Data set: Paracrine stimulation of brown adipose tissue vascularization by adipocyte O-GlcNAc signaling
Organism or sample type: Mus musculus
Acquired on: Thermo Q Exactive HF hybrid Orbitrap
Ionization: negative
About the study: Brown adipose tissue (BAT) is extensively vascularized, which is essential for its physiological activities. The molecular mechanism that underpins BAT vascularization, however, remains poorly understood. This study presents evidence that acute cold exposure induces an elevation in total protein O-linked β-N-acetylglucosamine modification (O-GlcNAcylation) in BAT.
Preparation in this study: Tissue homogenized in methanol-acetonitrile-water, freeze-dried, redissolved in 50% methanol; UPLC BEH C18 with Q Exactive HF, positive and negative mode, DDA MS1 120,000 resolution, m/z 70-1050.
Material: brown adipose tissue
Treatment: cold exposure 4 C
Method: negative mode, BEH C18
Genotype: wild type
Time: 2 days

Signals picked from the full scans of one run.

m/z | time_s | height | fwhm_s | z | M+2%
284.256 | 618 | 7.4e4 | 4 | - | -
284.267 | 618 | 7.1e4 | 5 | - | -
395.201 | 618 | 5.3e4 | 4 | - | -
610.374 | 618 | 3.8e4 | 4 | - | -
343.995 | 618 | 3.7e4 | 6 | - | -
185.082 | 618 | 3.4e4 | 103 | - | -
81.815 | 618 | 3.3e4 | 2 | - | -
469.266 | 618 | 3.2e4 | 5 | - | -
405.268 | 618 | 3.2e4 | 4 | - | -
178.051 | 618 | 3.1e4 | 27 | - | -
581.526 | 618 | 3.0e4 | 7 | - | -
241.181 | 618 | 2.7e4 | 19 | - | -
183.030 | 618 | 2.0e4 | 8 | - | -
94.990 | 618 | 1.8e4 | 4 | - | -
142.093 | 619 | 1.5e5 | 4 | - | -
128.035 | 619 | 1.5e5 | 13 | - | -
399.251 | 619 | 1.4e5 | 3 | 1 | -
82.817 | 619 | 9.9e4 | 3 | - | -
269.131 | 619 | 5.4e4 | 6 | - | -
301.217 | 619 | 4.9e4 | 13 | - | -
142.094 | 619 | 4.7e4 | 4 | - | -
279.957 | 619 | 4.6e4 | 4 | - | -
627.540 | 619 | 4.1e4 | 5 | - | -
129.019 | 619 | 3.4e4 | 49 | - | -
142.343 | 619 | 3.2e4 | 2 | - | -
1003.675 | 619 | 6.9e4 | 5 | 1 | -
468.369 | 619 | 5.4e4 | 4 | - | -
479.596 | 619 | 4.5e4 | 4 | - | -
112.052 | 619 | 4.4e4 | 114 | - | -
90.262 | 619 | 3.3e4 | 5 | - | -
566.292 | 619 | 2.7e4 | 3 | - | -
187.061 | 619 | 2.4e4 | 13 | - | -
215.010 | 619 | 2.3e4 | 70 | - | -
120.079 | 620 | 2.4e5 | 4 | - | -
161.046 | 620 | 1.5e5 | 353 | - | -
760.495 | 620 | 7.2e4 | 7 | 1 | -
120.081 | 620 | 6.1e4 | 5 | - | -
120.330 | 620 | 5.4e4 | 5 | - | -
558.334 | 620 | 5.2e4 | 2 | - | -
279.223 | 620 | 3.0e4 | 2 | - | -
451.343 | 620 | 2.9e4 | 3 | - | -
114.056 | 620 | 2.5e4 | 40 | - | -
251.201 | 620 | 2.4e4 | 22 | - | -
196.038 | 620 | 2.2e4 | 2 | - | -
180.985 | 620 | 1.7e4 | 3 | - | -
616.286 | 621 | 1.6e5 | 3 | 1 | -
565.287 | 621 | 3.5e4 | 3 | - | -
538.267 | 621 | 2.7e4 | 3 | - | -
626.322 | 621 | 2.0e4 | 2 | - | -
269.248 | 621 | 1.2e5 | 4 | 1 | -
684.275 | 621 | 3.9e4 | 3 | - | -
279.224 | 621 | 2.6e4 | 6 | - | -
355.285 | 621 | 2.4e4 | 3 | - | -
173.102 | 621 | 2.2e4 | 33 | - | -
790.503 | 621 | 2.2e4 | 8 | - | -
157.051 | 621 | 1.5e4 | 49 | - | -
99.009 | 621 | 1.5e4 | 165 | - | -
278.184 | 621 | 1.5e4 | 34 | - | -
239.129 | 621 | 1.4e4 | 14 | - | -
93.035 | 621 | 1.4e4 | 123 | - | -
494.325 | 622 | 2.9e4 | 9 | - | -
319.264 | 622 | 2.7e4 | 4 | - | -
379.279 | 622 | 1.4e4 | 8 | - | -
594.378 | 623 | 9.9e4 | 3 | 1 | -
366.226 | 623 | 5.0e4 | 5 | - | -
485.210 | 623 | 2.0e4 | 5 | - | -
506.325 | 624 | 1.9e5 | 4 | 1 | -
966.570 | 624 | 2.8e4 | 12 | 1 | 19
347.220 | 624 | 2.0e4 | 12 | - | -
574.313 | 624 | 1.7e4 | 4 | - | -
833.519 | 624 | 1.5e4 | 7 | - | -
898.582 | 625 | 7.7e4 | 12 | 1 | 15
233.155 | 625 | 2.2e4 | 156 | - | -
403.264 | 626 | 1.9e5 | 3 | 1 | -
392.242 | 626 | 7.6e4 | 5 | 1 | -
443.239 | 626 | 6.5e4 | 4 | 1 | -
76.817 | 626 | 4.3e4 | 4 | - | -
407.188 | 626 | 3.1e4 | 6 | 1 | -
353.270 | 626 | 2.8e4 | 5 | - | -
511.226 | 626 | 2.5e4 | 5 | - | -
655.422 | 626 | 2.4e4 | 5 | 1 | -
639.540 | 626 | 2.2e4 | 3 | 1 | -
365.223 | 626 | 2.0e4 | 3 | - | -
76.818 | 626 | 1.4e4 | 3 | - | -
469.266 | 627 | 7.5e4 | 4 | 1 | -
199.134 | 627 | 1.5e4 | 154 | - | -
269.248 | 627 | 1.3e5 | 3 | - | -
337.236 | 627 | 2.5e4 | 3 | - | -
774.532 | 627 | 2.2e4 | 8 | - | -
659.551 | 628 | 2.0e5 | 3 | 1 | 29
686.571 | 628 | 7.2e4 | 4 | 1 | -
669.579 | 628 | 3.0e5 | 3 | 1 | 10
357.280 | 628 | 2.8e5 | 4 | 1 | 3
165.041 | 628 | 2.4e4 | 3 | - | -
623.575 | 628 | 1.9e4 | 3 | - | -
896.566 | 629 | 4.7e4 | 15 | 1 | -
964.555 | 629 | 2.0e4 | 15 | 1 | -
427.321 | 629 | 1.4e4 | 2 | - | -
475.339 | 630 | 1.9e4 | 4 | - | -
372.312 | 630 | 1.1e5 | 4 | 1 | -
362.283 | 630 | 2.1e4 | 4 | - | -
174.002 | 631 | 3.2e4 | 16 | - | -
552.366 | 631 | 1.6e4 | 3 | - | -
854.596 | 631 | 1.3e4 | 14 | - | -
883.537 | 632 | 3.3e4 | 6 | 1 | -
532.301 | 632 | 8.2e4 | 4 | 1 | -
600.289 | 632 | 3.1e4 | 4 | - | -
668.278 | 632 | 1.6e4 | 4 | - | -
459.326 | 633 | 1.4e5 | 3 | 1 | -
363.252 | 633 | 1.2e5 | 4 | 1 | -
505.332 | 633 | 8.3e4 | 3 | 1 | -
380.242 | 633 | 4.7e4 | 4 | - | -
499.226 | 633 | 1.7e4 | 3 | - | -
341.270 | 633 | 1.6e4 | 3 | - | -
582.378 | 634 | 4.9e4 | 4 | 1 | -
431.239 | 634 | 2.5e4 | 4 | - | -
447.333 | 634 | 1.7e4 | 4 | - | -
477.343 | 634 | 3.0e4 | 4 | - | -
443.247 | 635 | 2.8e5 | 4 | 1 | 7
479.224 | 635 | 2.3e4 | 3 | - | -
489.253 | 635 | 1.6e4 | 3 | - | -
736.494 | 635 | 3.5e4 | 6 | 1 | -
367.244 | 636 | 9.9e4 | 5 | 1 | 32
260.958 | 636 | 3.1e4 | 14 | - | -
145.087 | 636 | 1.8e4 | 151 | - | -
379.279 | 636 | 1.6e4 | 8 | - | -
421.299 | 636 | 1.4e4 | 11 | - | -
490.330 | 637 | 2.7e4 | 5 | 1 | -
407.295 | 637 | 8.3e4 | 4 | 1 | -
786.569 | 637 | 2.7e4 | 11 | 1 | -
554.383 | 637 | 1.9e4 | 3 | - | -
115.921 | 638 | 1.0e5 | 118 | - | -
297.280 | 638 | 5.0e4 | 3 | - | -
856.611 | 638 | 4.6e4 | 18 | - | -
745.504 | 639 | 5.0e4 | 7 | - | -
467.286 | 639 | 3.4e4 | 4 | - | -
466.330 | 639 | 1.9e4 | 4 | - | -
396.933 | 639 | 2.1e4 | 10 | - | -
492.915 | 639 | 1.6e4 | 13 | - | -
333.280 | 640 | 1.1e5 | 3 | 1 | -
857.615 | 640 | 3.0e4 | 14 | 1 | -
383.296 | 640 | 2.0e4 | 3 | - | -
876.502 | 640 | 1.3e4 | 11 | - | -
369.301 | 640 | 1.3e4 | 5 | - | -
505.332 | 641 | 7.2e4 | 4 | - | -
808.514 | 641 | 2.4e4 | 18 | 1 | -
242.943 | 641 | 1.8e4 | 65 | - | -
328.945 | 641 | 3.4e4 | 14 | - | -
160.098 | 641 | 3.2e4 | 15 | - | -
768.558 | 641 | 2.0e4 | 14 | - | -
279.226 | 641 | 1.4e4 | 32 | - | -
698.515 | 642 | 6.4e4 | 11 | 1 | -
495.303 | 642 | 4.0e4 | 3 | 1 | 29
424.928 | 642 | 3.9e4 | 14 | - | -
254.917 | 642 | 2.2e4 | 60 | - | -
455.318 | 642 | 1.3e4 | 9 | - | -
723.597 | 643 | 1.0e5 | 5 | 1 | 12
722.601 | 643 | 2.4e4 | 4 | - | -
186.929 | 643 | 2.1e4 | 24 | - | -
857.523 | 643 | 1.8e4 | 7 | 1 | -
316.948 | 643 | 1.7e5 | 94 | - | -
641.574 | 643 | 3.0e4 | 4 | - | -
110.976 | 644 | 3.3e5 | 42 | - | -
180.973 | 644 | 1.9e5 | 96 | - | -
379.156 | 644 | 3.5e4 | 118 | - | -
240.929 | 644 | 1.7e4 | 53 | - | -
114.990 | 644 | 1.6e4 | 26 | - | -
248.960 | 645 | 3.1e5 | 97 | 1 | -
102.957 | 645 | 1.6e5 | 114 | - | -
368.242 | 645 | 1.0e5 | 5 | 1 | -
419.239 | 645 | 8.5e4 | 3 | 1 | -
329.270 | 645 | 5.8e4 | 4 | 1 | -
104.954 | 645 | 5.5e4 | 101 | - | -
487.226 | 645 | 4.6e4 | 5 | - | -
393.172 | 645 | 3.3e4 | 117 | - | -
897.493 | 645 | 3.1e4 | 5 | 1 | -
70.817 | 645 | 3.0e4 | 4 | - | -
555.214 | 645 | 2.9e4 | 5 | - | -
341.223 | 645 | 2.7e4 | 5 | - | -
589.518 | 645 | 2.4e4 | 3 | - | -
481.330 | 645 | 1.7e4 | 21 | - | -
831.662 | 645 | 1.5e4 | 21 | - | -
233.007 | 645 | 1.4e4 | 45 | - | -
383.189 | 646 | 3.9e4 | 5 | - | -
814.503 | 646 | 1.6e4 | 31 | 1 | -
800.547 | 646 | 4.7e4 | 8 | 1 | -
393.337 | 646 | 2.0e4 | 4 | - | -
766.543 | 646 | 1.4e4 | 12 | - | -
923.508 | 647 | 1.7e5 | 4 | - | -
461.249 | 647 | 4.7e4 | 4 | - | -
750.548 | 647 | 4.2e4 | 13 | 1 | -
925.514 | 647 | 2.5e4 | 4 | - | -
712.494 | 647 | 6.5e4 | 6 | 1 | 10
599.519 | 647 | 3.0e4 | 10 | 1 | -
581.527 | 648 | 3.0e5 | 11 | 1 | 7
571.498 | 648 | 8.9e4 | 12 | 1 | 35
359.295 | 648 | 5.9e4 | 4 | 1 | -
816.578 | 649 | 4.9e4 | 11 | 1 | 15
874.564 | 649 | 4.1e4 | 9 | 1 | 22
377.267 | 650 | 2.9e5 | 4 | 1 | -
